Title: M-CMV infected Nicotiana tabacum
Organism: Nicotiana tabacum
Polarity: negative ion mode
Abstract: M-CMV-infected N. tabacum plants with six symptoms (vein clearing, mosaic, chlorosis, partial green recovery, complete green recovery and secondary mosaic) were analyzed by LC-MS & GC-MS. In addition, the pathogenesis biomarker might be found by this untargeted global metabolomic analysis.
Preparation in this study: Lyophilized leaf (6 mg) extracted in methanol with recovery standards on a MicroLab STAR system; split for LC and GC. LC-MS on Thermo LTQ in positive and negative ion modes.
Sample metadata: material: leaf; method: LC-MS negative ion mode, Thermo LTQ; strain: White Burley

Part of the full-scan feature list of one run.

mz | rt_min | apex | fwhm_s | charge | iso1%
234.2 | 1.37 | 2.9e3 | 2 | - | -
525.1 | 1.37 | 2.7e3 | 1 | 1 | 15
342.3 | 1.37 | 2.3e3 | 2 | - | -
509.2 | 1.37 | 1.7e3 | 2 | - | -
261.0 | 1.37 | 1.5e3 | 2 | - | -
289.0 | 1.37 | 5.2e3 | 2 | 1 | 29
399.2 | 1.37 | 5.1e3 | 2 | 1 | 26
326.9 | 1.37 | 2.6e3 | 2 | - | -
415.2 | 1.37 | 2.1e3 | 2 | - | -
303.1 | 1.37 | 1.4e3 | 2 | - | -
643.2 | 1.37 | 1.3e3 | 1 | 1 | 42
777.0 | 1.37 | 8.6e2 | 3 | 1 | 36
533.1 | 1.37 | 8.5e2 | 3 | - | -
360.1 | 1.37 | 8.2e2 | 3 | - | -
267.1 | 1.38 | 3.2e3 | 2 | 1 | 18
205.1 | 1.38 | 3.0e3 | 3 | - | -
194.1 | 1.38 | 2.7e3 | 2 | - | -
439.3 | 1.38 | 1.5e3 | 2 | 1 | 30
294.1 | 1.38 | 8.9e2 | 4 | - | -
549.4 | 1.38 | 8.0e2 | 3 | - | -
265.1 | 1.38 | 7.9e2 | 4 | - | -
304.0 | 1.38 | 6.9e2 | 3 | - | -
194.9 | 1.39 | 4.5e3 | 3 | - | -
294.7 | 1.39 | 3.8e3 | 2 | 1 | 18
250.9 | 1.39 | 3.0e3 | 3 | - | -
366.6 | 1.39 | 1.6e3 | 1 | 1 | 15
309.2 | 1.39 | 1.3e3 | 2 | - | -
423.3 | 1.39 | 1.2e3 | 2 | - | -
321.2 | 1.39 | 1.0e3 | 5 | - | -
381.2 | 1.39 | 7.3e2 | 3 | - | -
86.3 | 1.40 | 1.8e3 | 10 | - | -
236.1 | 1.40 | 1.7e3 | 2 | - | -
419.2 | 1.40 | 1.5e3 | 3 | - | -
324.2 | 1.40 | 7.7e2 | 5 | - | -
353.1 | 1.41 | 9.7e2 | 2 | - | -
355.1 | 1.42 | 4.1e3 | 2 | 1 | 18
323.1 | 1.42 | 2.1e3 | 5 | - | -
204.2 | 1.42 | 8.8e2 | 3 | - | -
727.0 | 1.42 | 8.7e2 | 2 | - | -
299.2 | 1.42 | 7.9e2 | 4 | - | -
633.2 | 1.42 | 7.4e2 | 2 | - | -
437.0 | 1.43 | 2.6e3 | 2 | - | -
315.1 | 1.43 | 1.7e3 | 2 | - | -
302.0 | 1.43 | 8.6e2 | 2 | - | -
317.6 | 1.43 | 8.3e2 | 5 | - | -
296.7 | 1.43 | 8.2e2 | 5 | - | -
336.7 | 1.44 | 8.9e2 | 2 | - | -
421.3 | 1.45 | 4.0e3 | 2 | 1 | 21
293.2 | 1.45 | 2.8e3 | 4 | - | -
210.1 | 1.45 | 1.7e3 | 2 | - | -
140.0 | 1.45 | 1.2e3 | 3 | - | -
382.2 | 1.45 | 1.2e3 | 3 | - | -
388.6 | 1.45 | 8.8e2 | 3 | - | -
497.1 | 1.45 | 7.2e2 | 1 | - | -
459.9 | 1.45 | 2.7e3 | 3 | 1 | 29
386.0 | 1.45 | 1.1e3 | 4 | - | -
271.1 | 1.45 | 8.6e2 | 2 | - | -
547.2 | 1.45 | 6.7e2 | 2 | - | -
343.0 | 1.46 | 1.2e3 | 2 | - | -
387.1 | 1.46 | 7.1e2 | 3 | - | -
217.0 | 1.47 | 1.9e3 | 2 | - | -
665.1 | 1.47 | 1.3e3 | 2 | - | -
277.1 | 1.47 | 8.0e2 | 5 | - | -
240.0 | 1.47 | 6.8e2 | 3 | - | -
250.3 | 1.48 | 1.9e3 | 9 | - | -
325.2 | 1.48 | 1.0e3 | 2 | - | -
513.3 | 1.48 | 8.2e2 | 4 | - | -
579.3 | 1.48 | 6.7e2 | 3 | - | -
206.3 | 1.49 | 1.5e3 | 4 | - | -
176.0 | 1.49 | 1.4e3 | 3 | - | -
301.1 | 1.49 | 8.9e2 | 4 | - | -
500.2 | 1.49 | 1.2e3 | 2 | 1 | 22
303.1 | 1.49 | 7.6e2 | 8 | - | -
293.1 | 1.50 | 4.8e3 | 2 | - | -
242.1 | 1.50 | 1.2e3 | 11 | - | -
285.2 | 1.50 | 1.1e3 | 2 | - | -
280.1 | 1.50 | 7.7e2 | 3 | - | -
245.0 | 1.51 | 2.3e3 | 2 | - | -
335.1 | 1.51 | 1.4e3 | 2 | - | -
344.2 | 1.51 | 8.4e2 | 8 | - | -
307.0 | 1.51 | 8.1e2 | 3 | - | -
515.2 | 1.53 | 3.4e3 | 1 | 1 | 21
278.5 | 1.53 | 1.4e3 | 6 | - | -
309.0 | 1.53 | 1.4e3 | 3 | - | -
444.3 | 1.53 | 7.6e2 | 7 | - | -
296.2 | 1.53 | 7.3e2 | 3 | - | -
267.1 | 1.54 | 5.3e3 | 2 | - | -
257.1 | 1.54 | 1.5e3 | 3 | - | -
367.2 | 1.54 | 1.4e3 | 2 | 1 | 30
366.5 | 1.54 | 9.0e2 | 4 | - | -
501.1 | 1.54 | 5.1e3 | 2 | 1 | 21
343.1 | 1.55 | 2.5e3 | 2 | - | -
351.1 | 1.55 | 9.1e2 | 5 | - | -
359.3 | 1.55 | 8.1e2 | 4 | - | -
388.9 | 1.55 | 7.6e2 | 4 | - | -
251.0 | 1.56 | 2.6e3 | 3 | 1 | 28
359.1 | 1.56 | 1.1e3 | 4 | - | -
270.2 | 1.56 | 8.2e2 | 2 | - | -
382.3 | 1.56 | 7.1e2 | 3 | - | -
419.2 | 1.57 | 5.1e3 | 1 | 1 | 23
727.3 | 1.57 | 2.2e3 | 2 | 1 | 34
250.3 | 1.57 | 1.8e3 | 3 | - | -
423.2 | 1.57 | 8.7e2 | 2 | - | -
236.0 | 1.57 | 7.2e2 | 4 | - | -
827.2 | 1.58 | 8.9e2 | 2 | 1 | 59
333.1 | 1.58 | 7.8e2 | 8 | - | -
86.3 | 1.58 | 2.6e3 | 1 | - | -
295.1 | 1.58 | 1.0e3 | 5 | - | -
381.6 | 1.58 | 8.1e2 | 3 | - | -
375.1 | 1.58 | 7.8e2 | 3 | - | -
328.2 | 1.58 | 7.0e2 | 5 | - | -
206.9 | 1.59 | 4.6e3 | 2 | 1 | 23
416.6 | 1.59 | 1.9e3 | 3 | - | -
454.0 | 1.59 | 9.7e2 | 2 | - | -
269.0 | 1.60 | 5.1e3 | 2 | - | -
170.0 | 1.60 | 4.6e3 | 2 | - | -
299.1 | 1.60 | 2.6e3 | 2 | - | -
355.2 | 1.60 | 2.6e3 | 2 | - | -
268.1 | 1.60 | 1.1e3 | 3 | - | -
251.9 | 1.60 | 1.1e3 | 2 | - | -
234.1 | 1.60 | 6.8e2 | 6 | - | -
180.0 | 1.61 | 5.0e3 | 2 | - | -
204.0 | 1.61 | 2.7e3 | 2 | - | -
192.2 | 1.61 | 2.5e3 | 9 | - | -
233.1 | 1.61 | 2.1e3 | 4 | - | -
206.0 | 1.61 | 1.8e3 | 2 | - | -
218.1 | 1.61 | 1.4e3 | 3 | - | -
437.1 | 1.61 | 1.3e3 | 1 | - | -
363.1 | 1.61 | 1.0e3 | 5 | - | -
316.6 | 1.61 | 7.3e2 | 6 | - | -
377.0 | 1.62 | 2.6e3 | 2 | 1 | 27
232.1 | 1.62 | 6.1e3 | 2 | - | -
421.1 | 1.62 | 3.9e3 | 2 | 1 | 20
290.1 | 1.62 | 2.6e3 | 2 | - | -
217.0 | 1.62 | 2.2e3 | 2 | - | -
175.0 | 1.62 | 2.1e3 | 3 | - | -
373.0 | 1.62 | 1.8e3 | 2 | 1 | 35
335.1 | 1.62 | 1.7e3 | 2 | - | -
265.0 | 1.62 | 7.0e2 | 4 | - | -
263.0 | 1.63 | 2.0e3 | 3 | - | -
380.3 | 1.63 | 1.8e3 | 2 | - | -
279.2 | 1.63 | 1.0e3 | 2 | - | -
228.3 | 1.63 | 9.6e2 | 3 | - | -
666.3 | 1.63 | 9.4e2 | 6 | - | -
314.7 | 1.63 | 9.2e2 | 9 | - | -
305.3 | 1.63 | 8.2e2 | 7 | - | -
316.0 | 1.63 | 7.5e2 | 2 | - | -
393.0 | 1.63 | 7.1e2 | 2 | - | -
262.3 | 1.63 | 6.9e2 | 3 | - | -
254.6 | 1.64 | 3.3e3 | 9 | - | -
325.3 | 1.64 | 1.6e3 | 3 | 1 | 22
666.5 | 1.64 | 1.4e3 | 3 | - | -
132.1 | 1.65 | 2.8e3 | 4 | - | -
229.1 | 1.65 | 2.7e3 | 2 | - | -
337.2 | 1.65 | 8.3e2 | 2 | - | -
110.1 | 1.66 | 1.2e3 | 3 | - | -
244.5 | 1.66 | 1.2e3 | 4 | - | -
291.1 | 1.66 | 8.9e2 | 2 | - | -
424.2 | 1.66 | 8.3e2 | 3 | - | -
418.7 | 1.66 | 7.1e2 | 7 | - | -
357.2 | 1.67 | 4.0e3 | 2 | 1 | 27
231.0 | 1.67 | 2.5e3 | 2 | - | -
420.2 | 1.67 | 7.8e2 | 3 | - | -
258.5 | 1.67 | 7.7e2 | 5 | - | -
309.1 | 1.68 | 6.2e3 | 2 | 1 | 24
352.3 | 1.68 | 3.6e3 | 1 | - | -
228.1 | 1.68 | 1.6e3 | 3 | - | -
267.1 | 1.68 | 1.3e3 | 2 | - | -
377.1 | 1.68 | 1.2e3 | 3 | - | -
317.6 | 1.68 | 8.4e2 | 9 | - | -
415.2 | 1.68 | 7.2e2 | 2 | - | -
237.9 | 1.68 | 6.7e2 | 7 | - | -
430.2 | 1.69 | 6.2e3 | 1 | 1 | 20
154.0 | 1.69 | 3.1e3 | 2 | - | -
391.0 | 1.69 | 7.4e2 | 20 | - | -
369.1 | 1.70 | 4.2e3 | 2 | 1 | 33
301.0 | 1.70 | 2.6e3 | 2 | - | -
244.1 | 1.70 | 1.2e3 | 8 | - | -
246.9 | 1.70 | 8.5e2 | 8 | - | -
361.2 | 1.71 | 1.7e3 | 2 | - | -
571.1 | 1.71 | 1.4e3 | 1 | 1 | 29
304.2 | 1.71 | 1.2e3 | 3 | - | -
433.3 | 1.71 | 9.8e2 | 3 | - | -
258.9 | 1.71 | 9.2e2 | 8 | - | -
367.1 | 1.71 | 3.3e3 | 2 | 1 | 28
272.1 | 1.71 | 1.5e3 | 2 | - | -
216.1 | 1.71 | 7.5e2 | 3 | - | -
273.0 | 1.71 | 7.4e2 | 3 | - | -
384.0 | 1.71 | 6.7e2 | 3 | - | -
393.2 | 1.72 | 1.3e3 | 2 | - | -
488.1 | 1.72 | 7.0e2 | 2 | - | -
354.9 | 1.73 | 4.9e3 | 1 | 1 | 22
351.1 | 1.73 | 1.8e3 | 6 | - | -
666.5 | 1.73 | 7.1e2 | 4 | - | -
217.1 | 1.75 | 4.1e3 | 2 | 1 | 21
243.1 | 1.75 | 2.1e3 | 2 | - | -
293.1 | 1.75 | 2.0e3 | 3 | - | -
429.2 | 1.75 | 1.4e3 | 2 | - | -
246.1 | 1.75 | 1.0e3 | 3 | - | -
358.2 | 1.75 | 9.7e2 | 3 | - | -
